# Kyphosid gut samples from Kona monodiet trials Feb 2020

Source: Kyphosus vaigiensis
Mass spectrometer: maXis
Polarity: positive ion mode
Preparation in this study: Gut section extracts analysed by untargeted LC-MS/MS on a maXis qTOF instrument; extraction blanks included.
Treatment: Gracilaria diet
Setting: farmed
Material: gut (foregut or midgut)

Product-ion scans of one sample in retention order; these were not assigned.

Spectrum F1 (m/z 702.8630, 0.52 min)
mz <- c(90.978, 158.964, 226.951, 227.954, 228.956, 232.908, 294.938, 300.895, 362.926, 368.883, 430.914, 436.870, 504.856, 572.845)
intensity <- c(84, 256, 1000, 40, 15, 24, 41, 46, 158, 36, 69, 36, 30, 22)

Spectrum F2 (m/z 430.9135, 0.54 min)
mz <- c(90.978, 120.003, 134.019, 158.964, 164.921, 169.986, 170.970, 177.025, 180.896, 191.075, 219.084, 226.950, 232.908, 306.854)
intensity <- c(765, 154, 133, 861, 940, 1000, 649, 116, 139, 145, 126, 302, 158, 111)

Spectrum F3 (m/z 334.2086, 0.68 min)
mz <- c(114.093, 130.098, 160.097, 161.099, 162.046, 162.113, 164.919, 175.119, 177.063, 219.083)
intensity <- c(37, 18, 1000, 109, 24, 44, 24, 154, 19, 52)

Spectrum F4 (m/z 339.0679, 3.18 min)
mz <- c(84.046, 88.023, 102.056, 110.073, 121.065, 130.033, 134.027, 135.030, 136.025, 156.076, 167.083, 176.038, 235.118, 253.129)
intensity <- c(55, 322, 28, 56, 52, 87, 1000, 43, 40, 165, 42, 42, 48, 39)

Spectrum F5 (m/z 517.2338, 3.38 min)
mz <- c(116.073, 155.080, 155.119, 183.113, 184.114, 211.107, 213.091, 227.102, 229.119, 312.155, 313.159, 314.162, 340.149, 455.211)
intensity <- c(86, 36, 36, 1000, 50, 105, 58, 62, 47, 718, 143, 37, 385, 72)

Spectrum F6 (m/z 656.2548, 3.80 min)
mz <- c(120.068, 122.026, 124.074, 173.092, 174.096, 185.167, 191.048, 201.086, 209.058, 213.124, 213.158, 245.073, 253.084, 544.219)
intensity <- c(84, 65, 95, 1000, 99, 74, 86, 71, 171, 87, 86, 88, 86, 106)

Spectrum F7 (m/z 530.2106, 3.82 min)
mz <- c(86.097, 116.072, 169.133, 187.143, 197.129, 201.068, 213.123, 214.127, 215.139, 225.125, 243.135, 275.051, 316.131, 326.172)
intensity <- c(146, 208, 137, 417, 391, 120, 1000, 125, 738, 119, 184, 217, 240, 230)

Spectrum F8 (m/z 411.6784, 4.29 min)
mz <- c(122.061, 123.068, 124.075, 129.101, 164.074, 172.117, 184.009, 198.058, 343.166, 344.169, 409.221)
intensity <- c(187, 101, 62, 55, 81, 82, 65, 66, 1000, 266, 69)

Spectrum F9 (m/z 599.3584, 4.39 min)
mz <- c(86.098, 143.118, 199.181, 227.175, 276.155, 282.109, 284.196, 285.199, 300.119, 301.123, 369.286, 385.208, 413.202, 526.285)
intensity <- c(560, 149, 999, 729, 147, 170, 934, 137, 1000, 141, 160, 356, 514, 158)

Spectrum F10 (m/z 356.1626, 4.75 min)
mz <- c(85.013, 101.017, 122.059, 154.067, 197.074, 198.077, 199.070, 225.072, 227.117, 310.159, 317.149, 356.163)
intensity <- c(32, 47, 32, 78, 1000, 81, 103, 36, 35, 175, 36, 227)

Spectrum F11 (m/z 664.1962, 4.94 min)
mz <- c(525.131, 527.123, 528.119, 529.126, 530.124, 531.124, 545.123, 546.127, 547.121, 646.186, 647.192, 648.185, 649.185, 664.194)
intensity <- c(305, 346, 486, 266, 340, 131, 1000, 290, 486, 708, 354, 492, 107, 598)

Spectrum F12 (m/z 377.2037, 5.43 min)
mz <- c(83.087, 93.071, 97.103, 100.936, 102.953, 104.968, 122.978, 123.117, 135.118, 137.095, 359.193, 360.197, 375.207, 377.202)
intensity <- c(22, 15, 46, 13, 28, 143, 82, 17, 17, 12, 267, 67, 27, 1000)

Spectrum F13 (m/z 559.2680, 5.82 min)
mz <- c(142.938, 144.934, 164.920, 559.268)
intensity <- c(234, 23, 20, 1000)

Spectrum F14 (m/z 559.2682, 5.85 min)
mz <- c(142.940, 144.937, 442.285, 559.267)
intensity <- c(230, 23, 17, 1000)

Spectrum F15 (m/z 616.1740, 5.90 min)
mz <- c(135.005, 142.938, 217.031, 289.944, 475.995, 477.988, 540.005, 548.277, 557.164, 558.018, 558.168, 559.268, 614.178, 616.176)
intensity <- c(53, 115, 150, 53, 66, 61, 126, 52, 228, 58, 160, 207, 68, 1000)

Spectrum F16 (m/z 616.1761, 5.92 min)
mz <- c(393.970, 413.973, 475.991, 477.992, 540.012, 557.166, 558.019, 558.165, 559.271, 614.180, 616.176)
intensity <- c(63, 40, 51, 39, 72, 421, 57, 187, 80, 42, 1000)

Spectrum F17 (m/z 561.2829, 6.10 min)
mz <- c(142.939, 144.935, 160.949, 561.283)
intensity <- c(145, 7, 8, 1000)

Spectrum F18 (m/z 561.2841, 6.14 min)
mz <- c(142.939, 144.935, 160.947, 420.311, 559.268, 561.283)
intensity <- c(148, 12, 8, 6, 9, 1000)

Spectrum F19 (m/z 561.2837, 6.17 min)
mz <- c(142.939, 144.934, 160.949, 561.284)
intensity <- c(212, 16, 6, 1000)

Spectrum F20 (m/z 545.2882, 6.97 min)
mz <- c(135.002, 142.939, 144.937, 160.950, 543.281, 545.287)
intensity <- c(37, 1000, 65, 51, 42, 475)

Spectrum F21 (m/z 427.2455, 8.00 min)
mz <- c(90.980, 109.102, 167.106, 189.017, 301.139, 315.120, 316.124, 427.244)
intensity <- c(94, 65, 274, 137, 245, 286, 67, 1000)

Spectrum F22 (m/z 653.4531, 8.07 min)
mz <- c(347.096, 349.211, 350.214, 351.213, 651.369)
intensity <- c(37, 1000, 226, 38, 186)

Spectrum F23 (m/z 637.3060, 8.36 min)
mz <- c(147.118, 239.041, 337.023, 338.029, 393.088, 394.087, 469.123, 525.177, 526.186, 527.184, 581.243, 582.250, 583.246, 637.300)
intensity <- c(81, 39, 409, 53, 487, 50, 59, 360, 102, 44, 1000, 283, 118, 332)

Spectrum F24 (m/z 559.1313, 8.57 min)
mz <- c(184.888, 301.207, 559.133)
intensity <- c(89, 103, 1000)

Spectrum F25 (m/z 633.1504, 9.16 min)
mz <- c(164.919, 299.066, 355.065, 631.455, 633.151)
intensity <- c(21, 24, 33, 22, 1000)

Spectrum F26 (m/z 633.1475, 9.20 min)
mz <- c(145.052, 184.889, 633.152)
intensity <- c(73, 123, 1000)

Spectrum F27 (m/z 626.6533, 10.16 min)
mz <- c(190.901, 393.969, 416.974, 476.995, 477.995, 478.995, 540.009, 541.013, 542.007, 559.018, 622.026, 623.032, 624.033, 625.035)
intensity <- c(106, 42, 40, 40, 50, 72, 50, 148, 63, 85, 46, 1000, 889, 129)

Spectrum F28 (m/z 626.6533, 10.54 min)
mz <- c(190.901, 331.950, 394.974, 414.969, 477.988, 478.992, 540.007, 541.009, 542.008, 559.012, 560.028, 623.033, 624.033, 625.033)
intensity <- c(123, 39, 41, 32, 70, 67, 34, 194, 88, 62, 33, 1000, 790, 94)

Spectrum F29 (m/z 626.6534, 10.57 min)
mz <- c(190.901, 247.934, 289.943, 415.978, 477.993, 478.990, 479.993, 541.010, 542.007, 559.017, 560.021, 623.031, 624.035, 625.035)
intensity <- c(133, 44, 42, 46, 47, 60, 66, 161, 102, 68, 51, 1000, 810, 123)

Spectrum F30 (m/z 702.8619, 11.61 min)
mz <- c(90.978, 158.964, 162.052, 200.952, 223.093, 226.951, 227.956, 294.940, 298.022, 362.927, 430.915)
intensity <- c(95, 263, 29, 16, 17, 1000, 40, 55, 16, 120, 35)

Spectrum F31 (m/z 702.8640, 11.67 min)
mz <- c(90.977, 158.965, 159.967, 160.032, 200.952, 226.951, 227.955, 228.955, 294.937, 298.025, 362.926, 430.914)
intensity <- c(89, 260, 14, 15, 19, 1000, 33, 14, 43, 14, 113, 66)

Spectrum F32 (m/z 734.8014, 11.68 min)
mz <- c(90.978, 158.965, 160.972, 226.952, 227.954, 294.937, 362.926, 392.888, 430.914, 673.497, 674.488, 691.507, 692.515)
intensity <- c(56, 312, 14, 1000, 36, 32, 134, 12, 29, 22, 12, 27, 15)

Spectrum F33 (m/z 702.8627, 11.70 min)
mz <- c(90.979, 158.965, 162.049, 200.950, 226.951, 227.955, 228.959, 294.939, 362.926, 363.934, 430.914)
intensity <- c(88, 236, 16, 14, 1000, 49, 17, 73, 119, 11, 33)

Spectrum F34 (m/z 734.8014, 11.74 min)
mz <- c(90.977, 158.964, 159.967, 200.953, 226.952, 227.956, 228.958, 294.941, 362.926, 430.912, 673.508, 691.505)
intensity <- c(60, 315, 18, 20, 1000, 35, 33, 45, 118, 45, 21, 32)

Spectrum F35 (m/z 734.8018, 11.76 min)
mz <- c(90.977, 158.964, 200.950, 226.952, 227.958, 228.959, 294.942, 324.899, 362.928, 392.883, 430.908, 673.498, 674.510, 691.506)
intensity <- c(69, 244, 35, 1000, 42, 14, 35, 18, 116, 18, 46, 16, 13, 30)

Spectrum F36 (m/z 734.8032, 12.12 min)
mz <- c(90.978, 158.965, 176.070, 200.951, 226.952, 227.956, 256.958, 294.938, 311.010, 362.926, 430.915, 673.495, 691.520)
intensity <- c(92, 247, 18, 19, 1000, 33, 13, 60, 14, 126, 58, 14, 21)

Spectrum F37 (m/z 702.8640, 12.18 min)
mz <- c(90.977, 158.964, 159.968, 200.952, 226.951, 227.953, 228.955, 294.940, 362.926, 430.913)
intensity <- c(41, 237, 11, 14, 1000, 31, 15, 51, 130, 48)

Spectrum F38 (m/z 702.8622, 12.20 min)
mz <- c(90.978, 158.964, 159.964, 162.050, 200.953, 226.951, 227.955, 228.954, 294.938, 336.928, 362.926, 363.925, 430.913)
intensity <- c(82, 222, 11, 12, 13, 1000, 34, 12, 45, 11, 158, 12, 40)

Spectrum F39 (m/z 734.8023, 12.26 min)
mz <- c(90.977, 158.964, 200.952, 226.951, 227.955, 228.958, 294.938, 362.926, 430.912, 670.616, 673.497, 691.506)
intensity <- c(100, 244, 14, 1000, 21, 14, 54, 114, 51, 19, 17, 29)

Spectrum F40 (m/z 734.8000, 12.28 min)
mz <- c(90.979, 158.965, 200.950, 226.951, 227.954, 294.939, 362.927, 430.911, 673.501, 674.512, 691.514)
intensity <- c(63, 361, 23, 1000, 29, 60, 166, 76, 25, 14, 25)

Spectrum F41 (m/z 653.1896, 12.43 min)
mz <- c(90.977, 158.965, 164.923, 174.953, 200.952, 226.951, 242.941, 310.926, 329.084, 336.925, 347.095, 348.099, 447.159, 653.190)
intensity <- c(45, 96, 31, 68, 189, 110, 57, 68, 95, 70, 373, 35, 39, 1000)

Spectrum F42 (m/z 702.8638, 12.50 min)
mz <- c(90.978, 158.964, 159.969, 226.952, 227.956, 228.957, 294.865, 294.939, 362.854, 362.927, 363.927, 430.914)
intensity <- c(80, 279, 10, 1000, 37, 12, 12, 48, 12, 131, 10, 60)
